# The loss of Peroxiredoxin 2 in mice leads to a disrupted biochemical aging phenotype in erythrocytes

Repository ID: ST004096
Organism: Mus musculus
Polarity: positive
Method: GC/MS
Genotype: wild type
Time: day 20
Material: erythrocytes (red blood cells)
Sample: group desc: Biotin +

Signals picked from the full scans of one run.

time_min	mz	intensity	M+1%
8.16	73.0	2.6e6	10
8.16	147.1	9.2e5	-
8.16	230.2	3.0e5	-
8.40	73.0	5.5e5	-
8.80	142.2	4.0e5	19
8.83	147.1	6.0e5	-
8.83	73.0	1.3e6	12
8.83	246.2	1.1e6	20
8.83	128.1	2.8e5	-
9.09	451.1	5.3e5	33
9.10	73.1	5.4e5	-
9.30	92.1	2.6e6	10
9.30	91.1	2.2e6	-
9.30	218.2	7.1e5	20
9.30	105.1	2.9e5	-
9.36	73.0	3.8e6	10
9.36	277.2	3.3e6	25
9.36	292.3	1.3e6	24
9.36	57.2	6.6e5	11
9.36	72.3	4.6e5	-
9.36	145.2	2.9e5	19
9.36	276.4	2.9e5	-
9.36	221.2	5.6e5	18
9.57	228.2	6.8e5	-
9.57	226.5	6.5e5	-
9.57	317.3	5.6e5	35
9.57	216.2	4.4e5	-
9.57	73.0	5.0e6	9
9.57	147.1	2.5e6	20
9.57	227.2	2.2e6	-
9.57	203.2	1.5e6	21
9.57	128.1	5.7e5	-
9.57	156.1	5.2e5	-
9.57	126.1	4.1e5	-
9.57	72.0	3.5e5	-
9.57	155.2	3.4e5	-
9.57	188.2	2.9e5	-
9.57	146.2	2.9e5	-
9.57	229.2	2.8e5	-
9.72	73.0	7.4e6	12
9.72	117.0	5.1e6	9
9.72	75.0	4.9e6	7
9.72	271.2	4.6e6	22
9.72	129.0	2.1e6	18
9.72	132.1	1.5e6	13
9.72	55.1	1.2e6	-
9.72	145.1	1.1e6	18
9.72	131.1	8.3e5	-
9.72	72.3	6.4e5	-
9.72	69.1	5.2e5	-
9.73	116.1	9.5e5	-
9.73	57.1	4.6e5	-
9.73	71.8	4.0e5	-
9.73	55.1	7.8e5	-
9.75	299.1	6.3e5	24
9.75	357.2	3.9e5	37
9.84	253.1	9.0e5	26
9.84	331.1	2.9e5	36
9.85	73.0	1.4e6	-
9.85	156.1	9.3e5	12
9.85	155.2	5.4e5	-
9.85	147.1	4.7e5	18
9.85	75.0	3.8e5	-
9.85	245.3	3.0e5	14
9.85	74.1	2.7e5	-
9.88	315.2	3.1e5	-
10.03	216.7	7.1e5	-
10.03	357.2	7.1e5	34
10.03	217.2	1.6e6	-
10.03	299.1	1.2e6	-
10.03	300.1	9.1e5	-
10.03	211.1	5.4e5	-
10.03	101.1	5.3e5	-
10.03	133.1	5.1e5	18
10.03	301.1	4.0e5	-
10.03	130.1	3.7e5	-
10.03	315.2	3.3e5	30
10.03	387.2	3.2e5	34
10.03	302.1	3.2e5	30
10.03	124.8	2.9e5	-
10.03	103.0	2.8e5	-
10.04	73.0	1.7e7	9
10.04	218.1	1.4e7	20
10.04	226.1	6.1e6	27
10.04	147.1	3.1e6	19
10.04	228.1	2.1e6	20
10.04	72.1	1.6e6	-
10.04	100.1	1.6e6	-
10.04	125.1	6.0e5	-
10.04	59.1	5.2e5	-
10.04	146.2	5.2e5	-
10.04	224.7	4.6e5	-
10.04	132.1	3.8e5	-
10.04	131.1	3.4e5	-
10.04	225.2	4.7e5	-
10.12	73.1	7.0e5	-
10.13	142.1	3.2e5	-
10.34	73.1	4.0e5	-
10.52	72.5	3.5e5	-
10.52	188.1	2.7e5	17
10.52	73.1	1.1e6	12
10.61	91.1	2.3e6	-
10.61	57.1	3.6e5	-
10.61	133.1	3.1e5	-
10.61	246.2	2.7e5	-
10.61	92.1	2.8e6	8
10.61	90.4	3.5e5	-
10.61	105.1	2.9e5	-
10.74	230.1	3.1e5	21
10.74	73.0	2.4e6	8
10.74	174.1	1.4e6	17
10.74	317.3	1.0e6	33
10.74	156.1	6.3e5	16
10.75	147.2	4.4e5	19
11.36	313.3	1.1e6	24
11.36	129.1	6.4e5	-
11.36	74.1	3.4e5	-
11.36	73.0	1.8e6	-
11.36	117.1	1.2e6	9
11.36	75.0	1.2e6	7
11.36	132.1	4.4e5	-
11.36	55.1	4.0e5	-
11.36	145.2	3.5e5	-
11.55	73.1	9.3e5	10
11.55	217.1	5.7e5	-
11.55	305.2	5.0e5	25
11.55	147.1	4.3e5	-
11.55	216.8	2.6e5	-
11.62	274.3	8.2e5	21
11.62	133.2	3.8e5	-
11.62	105.2	3.3e5	-
11.63	92.1	4.3e6	8
11.63	91.1	3.3e6	-
11.63	57.2	5.1e5	9
11.63	55.1	3.6e5	-
11.63	71.0	3.1e5	-
11.63	73.1	5.8e5	-
11.63	147.1	3.5e5	-
11.93	297.1	3.6e5	-
11.93	211.1	3.4e5	-
11.93	73.1	7.8e5	10
11.93	299.1	7.6e5	25
12.02	73.0	1.1e6	-
12.02	147.1	4.9e5	15
12.02	299.2	2.9e5	-
12.07	75.0	5.7e5	8
12.07	117.0	3.4e5	13
12.07	129.0	3.3e5	-
12.07	339.4	3.1e5	22
12.07	55.1	2.6e5	-
12.15	341.2	6.5e5	27
12.16	73.0	1.7e6	10
12.16	117.1	1.2e6	9
12.16	75.0	9.6e5	6
12.16	129.1	5.3e5	-
12.16	132.1	4.4e5	-
12.16	145.1	4.2e5	-
12.16	55.1	3.4e5	-
12.42	92.1	3.6e6	12
12.42	91.1	2.7e6	-
12.42	302.4	4.5e5	33
12.42	57.1	4.3e5	10
12.42	105.1	4.1e5	13
12.42	55.1	4.0e5	-
12.42	133.2	3.7e5	-
12.42	90.2	3.2e5	-
12.42	104.1	2.6e5	-
12.60	75.1	4.4e5	7
12.60	73.0	6.4e5	-
13.07	104.1	3.3e5	-
13.07	92.1	3.7e6	10
13.07	91.1	2.7e6	-
13.07	57.2	4.3e5	-
13.07	330.4	3.9e5	31
13.07	55.1	3.7e5	-
13.07	105.1	3.1e5	-
13.07	133.1	3.1e5	-
13.11	149.1	3.1e5	12
13.17	75.0	2.8e5	-
13.62	206.7	3.6e5	-
14.25	206.3	3.4e5	-
14.30	72.5	4.7e5	-
14.42	206.3	3.7e5	-
14.46	72.2	2.7e5	-
14.56	72.5	4.0e5	-
14.58	206.4	4.9e5	-
14.70	72.3	2.9e5	-
14.71	333.4	1.8e6	23
14.71	374.5	1.5e6	25
14.71	359.4	1.2e6	27
14.71	373.4	1.1e6	-
14.71	332.3	7.0e5	-
14.71	358.3	3.9e5	-
14.71	449.4	2.8e5	47
14.71	464.5	2.7e5	38
14.72	125.1	9.7e5	-
14.72	165.2	9.6e5	-
14.72	151.2	9.1e5	-
14.72	76.0	9.1e5	-
14.72	113.1	6.5e5	-
14.72	124.2	6.5e5	-
14.72	164.2	6.4e5	-
14.72	150.2	6.3e5	-
14.72	261.3	6.1e5	26
14.72	136.2	5.8e5	-
14.72	126.2	5.3e5	-
14.72	260.3	5.2e5	-
14.72	218.3	4.9e5	-
14.72	112.2	4.7e5	-
14.72	166.2	4.7e5	-
14.72	221.2	4.5e5	26
14.72	152.2	4.5e5	-
14.72	373.8	4.4e5	-
14.72	153.2	3.8e5	-
14.72	167.2	3.8e5	-
14.72	139.2	3.6e5	-
14.72	138.2	3.4e5	-
14.72	99.1	3.3e5	-
14.72	98.1	3.3e5	-
14.73	148.2	1.2e6	-
14.73	327.3	1.1e6	-
14.73	326.3	8.1e5	-
14.73	162.2	7.2e5	-
14.73	341.1	5.5e5	-
14.73	179.2	5.2e5	-
14.73	254.3	5.0e5	-
14.73	366.8	5.0e5	-
14.73	204.3	4.7e5	-
14.73	283.2	4.5e5	24
14.73	228.3	4.3e5	-
14.73	340.3	4.3e5	-
14.73	216.5	4.1e5	-
14.73	220.3	4.0e5	-
14.73	192.1	3.4e5	-
14.73	351.7	3.2e5	-
14.73	342.1	3.0e5	-
14.73	178.2	2.8e5	-
14.73	129.0	2.3e7	18
14.73	73.0	1.6e7	-
14.73	329.4	1.2e7	25
14.73	75.0	8.8e6	-
14.73	368.4	7.4e6	32
14.73	95.1	6.9e6	13
14.73	121.1	6.4e6	-
14.73	119.1	6.2e6	-
14.73	57.1	5.9e6	6
14.73	55.1	5.8e6	-
14.73	353.4	5.7e6	25
14.73	69.1	5.4e6	-
14.73	145.1	5.4e6	-
14.73	107.1	5.1e6	-
14.73	81.1	4.8e6	-
14.73	93.1	4.3e6	-
14.73	133.1	4.3e6	-
14.73	71.1	4.2e6	-
14.73	105.1	4.1e6	-
14.73	120.1	3.7e6	-
14.73	91.1	3.7e6	-
14.73	109.1	3.7e6	-
14.73	147.2	3.6e6	-
14.73	328.4	3.4e6	-
14.73	79.1	3.2e6	-
14.73	143.1	3.1e6	-
14.73	67.1	3.1e6	-
14.73	247.3	3.0e6	20
14.73	213.2	3.0e6	26
14.73	135.2	2.8e6	-
14.73	159.2	2.8e6	-
14.73	161.2	2.8e6	-
14.73	255.3	2.6e6	27
14.73	117.1	2.5e6	-
14.73	160.2	2.4e6	-
14.73	83.1	2.4e6	13
14.73	74.1	2.3e6	-
14.73	458.4	2.2e6	35
14.73	173.2	1.8e6	-
14.73	146.2	1.8e6	-
14.73	163.2	1.8e6	-
14.73	123.1	1.8e6	-
14.73	132.2	1.8e6	-
14.73	106.1	1.7e6	-
14.73	144.2	1.7e6	-
14.73	149.2	1.6e6	-
14.73	157.2	1.6e6	-
14.73	275.3	1.5e6	21
14.73	118.1	1.5e6	-
14.73	108.2	1.5e6	-
14.73	94.2	1.5e6	-
14.73	203.2	1.5e6	-
14.73	215.2	1.4e6	-
14.73	111.1	1.4e6	-
14.73	134.2	1.3e6	-
14.73	199.2	1.3e6	-
14.73	175.2	1.3e6	-
14.73	128.0	1.3e6	-
14.73	201.2	1.2e6	-
14.73	92.1	1.2e6	-
14.73	56.2	1.2e6	-
14.73	122.2	1.2e6	-
14.73	185.2	1.2e6	-
14.73	77.1	1.1e6	-
14.73	189.2	1.1e6	-
14.73	158.2	1.1e6	-
14.73	177.2	1.1e6	-
14.73	155.1	1.1e6	-
14.73	217.3	1.0e6	-
14.73	115.1	1.0e6	-
14.73	219.2	1.0e6	-
14.73	443.5	1.0e6	36
14.73	205.2	9.6e5	-
14.73	193.2	9.1e5	-
14.73	233.3	9.0e5	25
14.73	137.2	9.0e5	-
14.73	191.2	9.0e5	-
14.73	187.2	8.9e5	-
14.73	171.2	8.6e5	-
14.73	116.2	8.3e5	-
14.73	142.2	8.2e5	-
14.73	367.4	8.0e5	-
14.73	70.1	8.0e5	-
14.73	259.3	7.9e5	-
14.73	246.3	7.8e5	-
14.73	82.2	7.7e5	-
14.73	197.2	7.7e5	-
14.73	326.0	7.4e5	-
14.73	110.2	7.3e5	-
14.73	274.3	7.2e5	-
14.73	301.4	7.0e5	-
14.73	227.2	6.9e5	-
14.73	80.2	6.9e5	-
14.73	174.2	6.8e5	-
14.73	229.2	6.7e5	27
14.73	352.4	6.5e5	-
14.73	206.3	6.3e5	-
14.73	169.2	6.3e5	-
14.73	245.3	6.3e5	-
14.73	181.2	6.2e5	-
14.73	273.3	6.2e5	-
14.73	200.2	5.9e5	-
14.73	104.1	5.9e5	-
14.73	340.5	5.8e5	-
14.73	103.0	5.8e5	-
14.73	68.1	5.7e5	-
14.73	172.2	5.5e5	-
14.73	66.2	5.4e5	-
14.73	241.2	5.4e5	-
14.73	300.4	4.9e5	-
14.73	78.1	4.9e5	-
14.73	195.2	4.6e5	-
14.73	196.2	4.6e5	-
14.73	190.2	4.6e5	-
14.73	186.2	4.4e5	-
14.73	156.1	4.4e5	-
14.73	457.3	4.4e5	-
14.73	339.5	4.4e5	-
14.73	61.1	4.3e5	-
14.73	101.1	4.3e5	-
14.73	202.3	4.3e5	-
14.73	211.2	4.1e5	-
14.73	325.3	4.1e5	-
14.73	188.2	4.0e5	-
14.73	198.3	3.7e5	-
14.73	182.3	3.6e5	-
14.73	313.4	3.6e5	-
14.73	194.3	3.5e5	-
14.73	53.1	3.5e5	-
14.73	170.3	3.5e5	-
14.73	176.2	3.5e5	-
14.73	89.1	3.4e5	-
14.73	141.3	3.3e5	-
14.73	184.2	3.2e5	-
14.73	212.2	3.2e5	-
14.73	183.2	3.1e5	-
14.73	324.3	3.1e5	-
14.73	311.3	3.0e5	-
14.73	231.3	3.0e5	-
14.73	253.2	3.0e5	-
14.73	90.1	2.9e5	-
14.73	154.2	2.7e5	-
14.74	54.3	4.8e5	-
14.74	325.0	3.1e5	-
14.89	206.4	4.0e5	-
14.97	267.1	2.7e5	-
15.06	206.2	3.9e5	-
15.18	72.3	2.6e5	-
15.29	96.1	2.7e5	-
15.30	206.0	2.7e5	-
15.38	206.2	3.6e5	-
15.47	205.9	2.8e5	-
15.49	280.6	3.0e5	-
15.65	206.3	3.7e5	-
15.81	280.6	2.7e5	-
15.88	72.6	7.1e5	-
15.88	206.4	5.4e5	-
15.93	311.3	3.6e5	30
16.09	72.4	3.5e5	-
16.23	72.4	4.3e5	-
16.40	311.3	1.1e6	22
16.40	280.5	3.4e5	-
16.42	72.4	4.3e5	-
